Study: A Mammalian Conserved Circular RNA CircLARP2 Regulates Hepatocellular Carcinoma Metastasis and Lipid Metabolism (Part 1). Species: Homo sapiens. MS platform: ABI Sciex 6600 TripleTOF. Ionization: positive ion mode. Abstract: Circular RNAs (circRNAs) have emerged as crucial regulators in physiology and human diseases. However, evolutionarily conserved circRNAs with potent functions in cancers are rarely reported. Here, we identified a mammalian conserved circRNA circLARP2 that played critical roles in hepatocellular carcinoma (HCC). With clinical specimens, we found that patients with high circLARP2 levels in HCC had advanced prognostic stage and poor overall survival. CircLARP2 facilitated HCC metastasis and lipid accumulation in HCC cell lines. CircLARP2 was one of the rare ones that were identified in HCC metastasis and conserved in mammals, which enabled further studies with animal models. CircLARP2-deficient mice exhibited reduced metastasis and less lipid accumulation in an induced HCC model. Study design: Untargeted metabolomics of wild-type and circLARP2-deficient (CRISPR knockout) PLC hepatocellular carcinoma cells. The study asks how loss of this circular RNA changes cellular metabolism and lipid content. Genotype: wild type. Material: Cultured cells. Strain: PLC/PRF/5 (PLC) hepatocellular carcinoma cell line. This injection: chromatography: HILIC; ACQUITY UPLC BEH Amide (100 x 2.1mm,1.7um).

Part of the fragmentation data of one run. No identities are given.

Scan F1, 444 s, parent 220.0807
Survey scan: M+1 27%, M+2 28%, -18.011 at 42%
<peaks>
70.0692 ... 100
88.0339 ... 100
142.0558 ... 100
157.0746 ... 100
177.1344 ... 100
</peaks>

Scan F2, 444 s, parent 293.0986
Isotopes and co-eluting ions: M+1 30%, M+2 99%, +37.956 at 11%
<peaks>
88.0405 ... 100
132.0633 ... 100
60.0426 ... 50
106.0445 ... 50
157.1045 ... 50
</peaks>

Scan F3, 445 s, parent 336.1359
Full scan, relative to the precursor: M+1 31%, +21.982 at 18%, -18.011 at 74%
<peaks>
126.0564 ... 100
84.0405 ... 54
133.0567 ... 41
138.0514 ... 27
184.9637 ... 27
204.0885 ... 27
61.0299 ... 14
87.0505 ... 14
88.0339 ... 14
95.0536 ... 14
98.0581 ... 14
98.9745 ... 14
144.0643 ... 14
150.0504 ... 14
</peaks>

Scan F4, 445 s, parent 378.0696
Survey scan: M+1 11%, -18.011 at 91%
<peaks>
184.0704 ... 100
136.0625 ... 65
264.0317 ... 62
166.0708 ... 17
97.0256 ... 8
175.1259 ... 8
84.0752 ... 4
86.0921 ... 4
86.0999 ... 4
97.0339 ... 4
119.0276 ... 4
122.0623 ... 4
166.0834 ... 4
266.0862 ... 4
</peaks>

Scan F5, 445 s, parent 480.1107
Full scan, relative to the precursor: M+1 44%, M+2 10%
<peaks>
136.0625 ... 100
348.0669 ... 67
268.1071 ... 20
268.0933 ... 13
97.0228 ... 7
235.1350 ... 7
348.0931 ... 7
480.1064 ... 7
</peaks>

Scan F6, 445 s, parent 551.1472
<peaks>
348.0669 ... 100
136.0559 ... 71
230.1070 ... 28
126.0501 ... 14
186.0757 ... 14
204.0785 ... 14
213.0827 ... 14
313.1115 ... 14
339.1198 ... 14
</peaks>

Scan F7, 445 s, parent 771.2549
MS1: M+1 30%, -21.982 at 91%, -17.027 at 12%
<peaks>
771.2503 ... 100
754.2559 ... 10
639.1602 ... 5
754.1981 ... 5
</peaks>

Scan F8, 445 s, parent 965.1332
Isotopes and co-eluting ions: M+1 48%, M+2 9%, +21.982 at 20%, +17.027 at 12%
<peaks>
636.0838 ... 100
965.1363 ... 58
830.0927 ... 16
136.0608 ... 6
830.0482 ... 6
830.1170 ... 6
830.0320 ... 4
947.0697 ... 4
947.1129 ... 4
947.1648 ... 4
</peaks>

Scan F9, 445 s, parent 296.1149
<peaks>
184.0723 ... 100
102.0513 ... 78
56.0466 ... 62
74.0253 ... 47
149.0296 ... 47
75.0224 ... 31
84.0430 ... 31
110.0731 ... 31
74.0579 ... 16
86.0921 ... 16
124.9906 ... 16
</peaks>

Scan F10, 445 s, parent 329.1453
<peaks>
197.1070 ... 100
151.1005 ... 43
98.9801 ... 26
98.9927 ... 26
134.0668 ... 26
136.0870 ... 26
180.0734 ... 26
123.0782 ... 17
81.0328 ... 9
84.0508 ... 9
102.0513 ... 9
134.0782 ... 9
180.0828 ... 9
198.9678 ... 9
</peaks>

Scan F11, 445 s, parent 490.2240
<peaks>
490.2245 ... 100
264.0340 ... 18
375.1990 ... 15
265.0419 ... 8
273.1210 ... 7
361.0690 ... 6
184.0742 ... 6
357.1837 ... 6
241.1220 ... 5
379.0796 ... 5
360.0604 ... 3
112.0887 ... 3
428.2003 ... 2
322.1497 ... 2
</peaks>

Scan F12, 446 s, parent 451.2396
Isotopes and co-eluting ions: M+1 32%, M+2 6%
<peaks>
248.1660 ... 100
129.1022 ... 50
230.1495 ... 28
230.1623 ... 28
84.0816 ... 19
126.0469 ... 19
136.0525 ... 19
144.0642 ... 19
168.0686 ... 19
186.0756 ... 19
204.0844 ... 19
84.0417 ... 9
97.0297 ... 9
120.0784 ... 9
</peaks>

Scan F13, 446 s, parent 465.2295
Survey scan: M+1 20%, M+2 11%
<peaks>
262.1398 ... 100
70.0621 ... 38
186.0814 ... 38
97.0311 ... 19
110.0715 ... 19
126.0516 ... 19
175.1090 ... 19
204.0924 ... 19
245.1271 ... 19
262.1034 ... 19
343.9994 ... 19
350.1435 ... 19
</peaks>

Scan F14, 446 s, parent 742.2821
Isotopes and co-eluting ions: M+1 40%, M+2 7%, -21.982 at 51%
<peaks>
427.0029 ... 100
70.0657 ... 50
259.0931 ... 50
427.0290 ... 50
591.1967 ... 50
623.2169 ... 50
718.7272 ... 50
724.2985 ... 50
</peaks>

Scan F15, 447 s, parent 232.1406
<peaks>
161.0781 ... 100
70.0668 ... 26
146.0596 ... 21
160.0756 ... 21
133.0793 ... 16
85.0275 ... 10
98.9842 ... 10
116.0704 ... 10
56.0466 ... 5
60.0513 ... 5
71.0477 ... 5
71.0572 ... 5
91.0469 ... 5
97.0754 ... 5
</peaks>

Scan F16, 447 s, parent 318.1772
<peaks>
172.1169 ... 100
189.1320 ... 100
70.0645 ... 67
129.1006 ... 67
130.0796 ... 67
146.9781 ... 67
147.1196 ... 67
220.1202 ... 67
238.1178 ... 67
239.0990 ... 67
283.1414 ... 67
301.1555 ... 67
318.1768 ... 67
60.0523 ... 33
</peaks>

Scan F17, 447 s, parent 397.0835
<peaks>
219.0332 ... 100
177.0389 ... 30
187.0814 ... 30
70.0668 ... 15
76.0348 ... 15
107.9909 ... 15
110.0715 ... 15
169.0538 ... 15
173.0344 ... 15
213.1277 ... 15
235.0077 ... 15
235.0228 ... 15
352.1790 ... 15
380.2183 ... 15
</peaks>

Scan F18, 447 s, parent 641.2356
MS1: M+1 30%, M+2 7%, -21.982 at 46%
<peaks>
641.2434 ... 100
508.2109 ... 4
97.0297 ... 2
204.0864 ... 2
397.1529 ... 2
480.2108 ... 2
508.1856 ... 2
623.2239 ... 2
70.0633 ... 1
302.1489 ... 1
397.1837 ... 1
456.2669 ... 1
508.2394 ... 1
512.1943 ... 1
</peaks>

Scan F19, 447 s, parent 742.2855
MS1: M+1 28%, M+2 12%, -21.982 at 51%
<peaks>
623.2239 ... 100
641.2149 ... 100
641.2434 ... 100
427.0000 ... 50
693.8006 ... 50
724.2342 ... 50
724.2682 ... 50
724.2871 ... 50
737.5954 ... 50
</peaks>

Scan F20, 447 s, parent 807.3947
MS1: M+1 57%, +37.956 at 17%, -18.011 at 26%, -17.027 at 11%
<peaks>
807.3950 ... 100
359.1568 ... 6
557.2609 ... 6
557.2775 ... 3
696.3347 ... 3
696.9949 ... 3
720.0502 ... 3
</peaks>

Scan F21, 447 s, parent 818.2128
<peaks>
818.2158 ... 100
659.1769 ... 45
689.1816 ... 45
355.0832 ... 34
530.1780 ... 34
530.1360 ... 23
689.1484 ... 23
211.0118 ... 11
484.0770 ... 11
512.1339 ... 11
584.1350 ... 11
614.9967 ... 11
659.2238 ... 11
743.1779 ... 11
</peaks>

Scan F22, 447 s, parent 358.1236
<peaks>
123.0531 ... 100
243.0961 ... 100
143.0320 ... 67
175.1163 ... 67
341.0888 ... 67
70.0644 ... 33
130.1067 ... 33
133.0565 ... 33
158.0939 ... 33
184.0835 ... 33
244.1488 ... 33
244.1664 ... 33
285.1214 ... 33
313.0937 ... 33
</peaks>

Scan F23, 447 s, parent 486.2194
<peaks>
316.1095 ... 100
227.0601 ... 40
288.1141 ... 40
183.1599 ... 20
245.0785 ... 20
298.1003 ... 20
387.1406 ... 20
387.1627 ... 20
</peaks>

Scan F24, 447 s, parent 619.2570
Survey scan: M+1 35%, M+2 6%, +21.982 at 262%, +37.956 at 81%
<peaks>
387.1461 ... 100
316.1145 ... 35
288.1189 ... 12
70.0668 ... 8
304.1476 ... 8
473.1754 ... 8
486.2216 ... 8
601.2462 ... 8
619.2656 ... 8
387.1737 ... 8
129.1037 ... 4
171.1117 ... 4
227.0686 ... 4
233.1135 ... 4
</peaks>

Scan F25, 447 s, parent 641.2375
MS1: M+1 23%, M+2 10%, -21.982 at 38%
<peaks>
641.2429 ... 100
397.1750 ... 4
508.2074 ... 4
397.1414 ... 3
480.1950 ... 3
480.2197 ... 3
508.1820 ... 3
508.2264 ... 3
639.2482 ... 3
205.0972 ... 1
526.2053 ... 1
573.3171 ... 1
597.2250 ... 1
623.2129 ... 1
</peaks>

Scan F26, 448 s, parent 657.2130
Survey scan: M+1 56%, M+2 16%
<peaks>
641.2322 ... 100
413.1354 ... 67
227.0982 ... 33
274.0992 ... 33
332.1530 ... 33
359.8812 ... 33
413.1469 ... 33
496.1563 ... 33
</peaks>

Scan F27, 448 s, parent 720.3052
<peaks>
387.1433 ... 100
486.2030 ... 56
702.2761 ... 42
204.0862 ... 28
316.1095 ... 28
316.1170 ... 28
486.1875 ... 28
702.3021 ... 28
316.1445 ... 14
316.1645 ... 14
386.0188 ... 14
657.3413 ... 14
711.3431 ... 14
</peaks>

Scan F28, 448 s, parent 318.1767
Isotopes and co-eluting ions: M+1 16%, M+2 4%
<peaks>
70.0633 ... 100
256.1316 ... 100
84.0429 ... 67
130.0410 ... 67
130.0843 ... 67
146.9746 ... 67
146.9814 ... 67
172.1076 ... 67
189.1377 ... 67
196.1077 ... 67
238.1155 ... 67
241.1216 ... 67
273.1508 ... 67
273.1601 ... 67
</peaks>

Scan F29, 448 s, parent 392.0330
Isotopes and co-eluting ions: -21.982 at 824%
<peaks>
124.9339 ... 100
129.1037 ... 100
221.0132 ... 67
290.0853 ... 67
374.0371 ... 67
120.0630 ... 33
124.9480 ... 33
130.0458 ... 33
136.0606 ... 33
148.0635 ... 33
180.0222 ... 33
256.9756 ... 33
260.0800 ... 33
373.9909 ... 33
</peaks>

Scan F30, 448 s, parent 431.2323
<peaks>
414.2101 ... 100
70.0633 ... 50
369.1505 ... 50
84.0829 ... 25
98.9813 ... 25
129.0941 ... 25
130.0971 ... 25
172.1131 ... 25
268.1413 ... 25
317.1823 ... 25
317.1948 ... 25
333.1320 ... 25
342.2031 ... 25
360.1852 ... 25
</peaks>

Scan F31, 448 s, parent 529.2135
<peaks>
180.0882 ... 100
110.0670 ... 11
129.0941 ... 11
155.0835 ... 11
206.0523 ... 11
272.1508 ... 11
</peaks>

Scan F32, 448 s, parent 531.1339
<peaks>
184.0701 ... 100
125.0030 ... 10
151.0606 ... 10
402.1135 ... 10
</peaks>

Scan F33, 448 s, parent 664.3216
<peaks>
428.0486 ... 100
524.0607 ... 66
136.0672 ... 47
232.0827 ... 43
542.0566 ... 23
348.0612 ... 13
97.0254 ... 6
444.0874 ... 6
387.1571 ... 5
</peaks>

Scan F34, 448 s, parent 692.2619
<peaks>
524.0381 ... 100
546.2196 ... 100
70.0656 ... 50
127.0839 ... 50
136.0541 ... 50
368.0066 ... 50
368.0255 ... 50
428.0137 ... 50
436.2130 ... 50
475.2134 ... 50
537.3199 ... 50
542.0338 ... 50
562.0109 ... 50
648.2328 ... 50
</peaks>

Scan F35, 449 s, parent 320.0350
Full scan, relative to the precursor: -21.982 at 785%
<peaks>
275.0024 ... 100
70.0656 ... 50
156.0246 ... 50
201.0242 ... 50
230.9813 ... 50
232.9932 ... 50
320.0364 ... 50
</peaks>

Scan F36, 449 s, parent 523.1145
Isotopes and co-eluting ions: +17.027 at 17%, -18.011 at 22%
<peaks>
403.0718 ... 100
403.0916 ... 72
523.1149 ... 58
250.0908 ... 29
320.0465 ... 29
70.0632 ... 14
193.0966 ... 14
297.1206 ... 14
358.0333 ... 14
391.1903 ... 14
505.0725 ... 14
</peaks>

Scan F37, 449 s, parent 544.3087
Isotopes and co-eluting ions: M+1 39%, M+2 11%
<peaks>
297.2006 ... 100
386.2477 ... 80
169.0956 ... 40
218.1541 ... 40
299.1660 ... 40
327.1674 ... 40
430.0420 ... 40
473.2637 ... 40
526.2952 ... 40
526.3210 ... 40
70.0632 ... 20
129.0956 ... 20
129.1052 ... 20
136.0556 ... 20
</peaks>

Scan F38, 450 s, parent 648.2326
<peaks>
648.2323 ... 100
112.0513 ... 45
324.0536 ... 19
325.0611 ... 19
324.0384 ... 13
324.0814 ... 13
325.0434 ... 13
113.0546 ... 6
136.0802 ... 6
348.0504 ... 6
415.1426 ... 6
416.1453 ... 6
444.9522 ... 6
502.1460 ... 6
</peaks>

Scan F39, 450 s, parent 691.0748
<peaks>
368.0171 ... 100
346.0400 ... 45
691.0670 ... 27
346.0243 ... 21
346.0478 ... 14
368.0602 ... 14
70.0644 ... 7
447.9748 ... 7
</peaks>

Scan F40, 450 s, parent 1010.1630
<peaks>
1010.1497 ... 100
865.4479 ... 65
865.4230 ... 46
1010.1765 ... 46
916.4637 ... 34
1008.4666 ... 34
843.4358 ... 23
843.4725 ... 23
844.4890 ... 23
859.3898 ... 23
860.4241 ... 23
866.4444 ... 23
915.9873 ... 23
944.4920 ... 23
</peaks>

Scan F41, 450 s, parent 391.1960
<peaks>
112.0527 ... 100
276.1594 ... 100
149.0190 ... 75
276.1734 ... 75
175.1161 ... 50
70.0561 ... 25
112.0751 ... 25
126.0530 ... 25
158.0885 ... 25
158.0991 ... 25
175.1329 ... 25
189.0853 ... 25
258.1548 ... 25
</peaks>

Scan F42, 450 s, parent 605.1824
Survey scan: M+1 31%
<peaks>
314.0837 ... 100
204.0840 ... 68
186.0810 ... 22
442.9683 ... 22
168.0665 ... 15
442.9890 ... 15
70.0679 ... 7
126.0546 ... 7
138.0494 ... 7
206.0541 ... 7
228.0838 ... 7
296.0581 ... 7
296.0751 ... 7
314.1236 ... 7
</peaks>

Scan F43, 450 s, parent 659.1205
<peaks>
368.0224 ... 100
385.4223 ... 5
</peaks>

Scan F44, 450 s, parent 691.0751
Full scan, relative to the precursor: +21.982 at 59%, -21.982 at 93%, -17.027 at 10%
<peaks>
368.0251 ... 100
346.0477 ... 32
443.7228 ... 16
447.9866 ... 16
70.0714 ... 8
141.1024 ... 8
544.2175 ... 8
580.0182 ... 8
656.9912 ... 8
</peaks>

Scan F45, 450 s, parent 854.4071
<peaks>
854.4164 ... 100
448.9775 ... 5
851.1376 ... 5
851.2156 ... 5
</peaks>

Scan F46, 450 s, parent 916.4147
<peaks>
659.3020 ... 100
431.2259 ... 67
659.3273 ... 67
766.3664 ... 67
783.3936 ... 67
859.9005 ... 67
898.4392 ... 67
713.3113 ... 33
748.3187 ... 33
766.3236 ... 33
824.3879 ... 33
898.3634 ... 33
913.4880 ... 33
</peaks>

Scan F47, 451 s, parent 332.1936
<peaks>
136.0621 ... 100
123.0545 ... 75
70.0667 ... 8
78.0363 ... 8
80.0490 ... 8
97.0253 ... 8
106.0283 ... 8
116.0732 ... 8
119.0411 ... 8
158.0920 ... 8
203.1456 ... 8
46.0630 ... 4
69.0366 ... 4
81.0314 ... 4
</peaks>

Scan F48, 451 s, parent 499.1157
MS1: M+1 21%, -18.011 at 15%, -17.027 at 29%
<peaks>
177.0330 ... 100
223.0734 ... 100
231.0347 ... 100
130.0521 ... 67
136.0556 ... 67
192.0299 ... 67
194.0467 ... 67
231.0475 ... 67
231.0582 ... 67
285.0356 ... 67
298.0465 ... 67
303.0772 ... 67
305.0694 ... 67
370.0605 ... 67
</peaks>

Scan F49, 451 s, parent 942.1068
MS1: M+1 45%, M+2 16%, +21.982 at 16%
<peaks>
942.1050 ... 100
136.0588 ... 15
330.0713 ... 8
330.0534 ... 8
613.0630 ... 7
789.0596 ... 6
788.9926 ... 4
807.0662 ... 4
924.0769 ... 4
789.0359 ... 4
693.0223 ... 3
613.0178 ... 2
636.0752 ... 2
693.0001 ... 2
</peaks>

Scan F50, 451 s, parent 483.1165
<peaks>
298.0471 ... 100
126.0485 ... 50
130.0539 ... 50
136.0624 ... 50
208.0096 ... 50
408.0815 ... 50
70.0668 ... 25
84.0430 ... 25
133.0858 ... 25
145.0559 ... 25
153.9953 ... 25
177.0296 ... 25
177.0464 ... 25
235.0034 ... 25
</peaks>

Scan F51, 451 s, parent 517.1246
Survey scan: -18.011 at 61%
<peaks>
355.0646 ... 100
253.0779 ... 91
97.0269 ... 59
397.0772 ... 53
179.0546 ... 42
223.0696 ... 42
271.0880 ... 42
481.1042 ... 42
145.0576 ... 32
157.0621 ... 32
211.0240 ... 32
219.0582 ... 32
235.0249 ... 32
253.0957 ... 32
</peaks>

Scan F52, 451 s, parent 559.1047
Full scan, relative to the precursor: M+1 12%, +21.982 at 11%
<peaks>
348.0693 ... 100
136.0640 ... 52
180.0846 ... 4
346.9874 ... 4
347.0162 ... 4
</peaks>

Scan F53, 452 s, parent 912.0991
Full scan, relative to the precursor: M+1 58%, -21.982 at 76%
<peaks>
346.0509 ... 100
750.0162 ... 100
750.0393 ... 100
346.0300 ... 80
508.1222 ... 80
427.0058 ... 60
426.9825 ... 40
508.0747 ... 40
749.9777 ... 40
589.0324 ... 20
589.0631 ... 20
597.2941 ... 20
611.0304 ... 20
670.0884 ... 20
</peaks>

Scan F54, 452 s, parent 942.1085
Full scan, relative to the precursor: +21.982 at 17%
<peaks>
942.1067 ... 100
136.0640 ... 21
330.0642 ... 9
613.0537 ... 6
789.0571 ... 4
807.0516 ... 4
789.0374 ... 4
789.0966 ... 4
693.0272 ... 3
807.1075 ... 2
924.0786 ... 2
289.0238 ... 1
307.0194 ... 1
421.0622 ... 1
</peaks>

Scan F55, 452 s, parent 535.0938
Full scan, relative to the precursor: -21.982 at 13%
<peaks>
112.0515 ... 100
212.0479 ... 27
324.0616 ... 18
97.0269 ... 9
98.0275 ... 9
428.0401 ... 9
437.1530 ... 9
70.0621 ... 4
84.0456 ... 4
86.0894 ... 4
114.0656 ... 4
136.0427 ... 4
212.0623 ... 4
226.0683 ... 4
</peaks>

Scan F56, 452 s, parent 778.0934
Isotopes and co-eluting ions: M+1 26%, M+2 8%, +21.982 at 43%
<peaks>
212.0459 ... 100
616.0286 ... 9
</peaks>

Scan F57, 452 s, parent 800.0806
<peaks>
426.9941 ... 100
638.0200 ... 49
589.0563 ... 46
589.0256 ... 21
212.0336 ... 14
114.0611 ... 7
136.0410 ... 7
154.0529 ... 7
154.0651 ... 7
216.0074 ... 7
396.0502 ... 7
396.0810 ... 7
396.1201 ... 7
619.9936 ... 7
</peaks>

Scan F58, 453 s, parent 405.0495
<peaks>
97.0283 ... 100
113.0309 ... 3
</peaks>

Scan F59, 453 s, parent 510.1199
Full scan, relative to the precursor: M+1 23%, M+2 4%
<peaks>
136.0608 ... 100
348.0721 ... 61
298.1127 ... 19
212.0398 ... 9
</peaks>

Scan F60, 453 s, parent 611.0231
<peaks>
448.9755 ... 100
369.0104 ... 23
611.0271 ... 23
222.9249 ... 15
368.9861 ... 15
136.0542 ... 8
286.9826 ... 8
356.0558 ... 8
</peaks>
